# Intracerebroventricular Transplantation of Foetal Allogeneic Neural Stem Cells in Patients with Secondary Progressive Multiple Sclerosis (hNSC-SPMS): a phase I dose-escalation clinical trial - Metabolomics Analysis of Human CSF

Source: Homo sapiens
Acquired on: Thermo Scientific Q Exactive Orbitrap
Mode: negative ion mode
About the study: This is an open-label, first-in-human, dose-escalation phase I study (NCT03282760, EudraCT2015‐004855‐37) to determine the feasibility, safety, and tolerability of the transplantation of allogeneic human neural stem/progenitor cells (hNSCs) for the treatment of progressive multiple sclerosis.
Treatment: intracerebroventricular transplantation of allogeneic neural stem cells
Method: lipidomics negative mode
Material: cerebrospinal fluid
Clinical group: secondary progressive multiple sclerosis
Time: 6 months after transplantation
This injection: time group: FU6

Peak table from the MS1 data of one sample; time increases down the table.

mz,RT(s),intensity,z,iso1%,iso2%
365.0320,198,1.1e4,-,-,-
144.1019,198,1.0e4,-,-,-
285.0267,198,9.9e3,-,-,-
148.0506,198,9.2e3,-,-,-
140.0818,198,8.2e3,-,-,-
283.0289,199,5.3e4,-,-,-
238.9898,199,2.8e4,-,-,-
767.2058,199,1.8e4,-,-,-
203.9904,199,1.8e4,-,-,-
331.0196,199,1.4e4,-,-,-
241.1194,199,1.3e4,-,-,-
330.0233,199,1.2e4,-,-,-
169.0861,199,1.2e4,-,-,-
615.1615,199,1.2e4,-,-,-
223.1198,199,1.1e4,-,-,-
343.0374,199,6.4e4,-,-,-
237.0288,199,2.2e4,-,-,-
761.5839,199,1.9e4,-,-,-
563.1301,199,1.6e4,-,-,-
654.1450,199,1.0e4,-,-,-
449.0620,199,1.0e4,-,-,-
675.1278,200,1.7e4,-,-,-
318.9946,200,1.4e4,-,-,-
253.1558,200,1.3e4,-,-,-
231.1432,200,1.2e4,-,-,-
330.9837,200,2.4e4,-,-,-
360.0173,200,1.5e4,-,-,-
207.0876,200,9.6e3,-,-,-
344.9993,201,5.4e4,-,-,-
188.9712,201,3.7e4,-,-,-
299.0066,201,3.0e4,-,-,-
190.0979,201,2.7e4,-,-,-
315.0064,201,1.7e4,-,-,-
200.1287,201,1.3e4,-,-,-
244.1555,201,1.3e4,-,-,-
196.1086,201,1.2e4,-,-,-
245.1508,201,1.0e4,-,-,-
253.0754,201,9.7e3,-,-,-
233.1295,201,9.4e3,-,-,-
353.3429,201,4.3e4,-,-,-
334.9706,201,1.1e4,-,-,-
132.0443,201,1.0e4,-,-,-
233.1546,201,9.7e3,-,-,-
386.9833,201,7.8e3,-,-,-
896.1914,202,2.7e4,1,80,64
840.5769,202,1.9e4,-,-,-
174.1128,202,1.6e4,-,-,-
361.0126,202,1.3e4,-,-,-
166.0977,202,1.2e4,-,-,-
467.4108,202,1.1e4,-,-,-
195.0176,202,1.1e4,-,-,-
222.6837,202,1.1e4,-,-,-
189.0068,202,4.0e4,-,-,-
833.1910,202,3.7e4,1,68,72
816.5769,202,3.0e4,1,58,-
237.9923,202,2.9e4,-,-,-
869.1664,202,2.8e4,1,85,106
815.1800,202,2.3e4,1,75,-
243.9531,202,2.0e4,-,-,-
161.0711,202,1.5e4,-,-,-
203.0592,202,1.2e4,-,-,-
285.0268,202,1.1e4,-,-,-
224.9738,202,1.1e4,-,-,-
215.0927,202,1.0e4,-,-,-
507.0853,202,9.8e3,-,-,-
397.2449,202,9.1e3,-,-,-
269.0133,203,3.2e4,-,-,-
174.9916,203,2.4e4,-,-,-
649.5537,203,1.8e4,-,-,-
534.3550,203,1.7e4,-,-,-
156.1020,203,1.3e4,-,-,-
316.9674,203,1.1e4,-,-,-
284.9908,203,1.9e4,-,-,-
222.6781,203,1.3e4,-,-,-
304.9795,203,1.2e4,-,-,-
647.1305,203,1.2e4,-,-,-
143.0815,203,1.0e4,-,-,-
222.9768,203,5.3e4,-,-,-
172.9934,203,4.6e4,-,-,-
210.1244,203,1.6e4,-,-,-
270.9751,203,1.0e4,-,-,-
842.5906,203,9.9e3,-,-,-
188.0098,204,2.8e4,-,-,-
139.0866,204,2.5e4,-,-,-
125.0708,204,1.5e4,-,-,-
364.9886,204,1.3e4,-,-,-
146.0812,204,1.0e4,-,-,-
162.0664,204,9.6e3,-,-,-
162.0188,204,8.1e3,-,-,-
524.1122,204,1.7e4,-,-,-
267.1717,204,1.5e4,-,-,-
379.0042,204,1.5e4,-,-,-
284.1702,204,1.3e4,-,-,-
152.0819,204,1.0e4,-,-,-
126.0548,204,1.0e4,-,-,-
169.0862,204,9.9e3,-,-,-
264.1358,204,7.6e3,-,-,-
197.1542,204,7.3e3,-,-,-
367.3585,205,7.3e4,1,30,-
187.0456,205,1.4e4,-,-,-
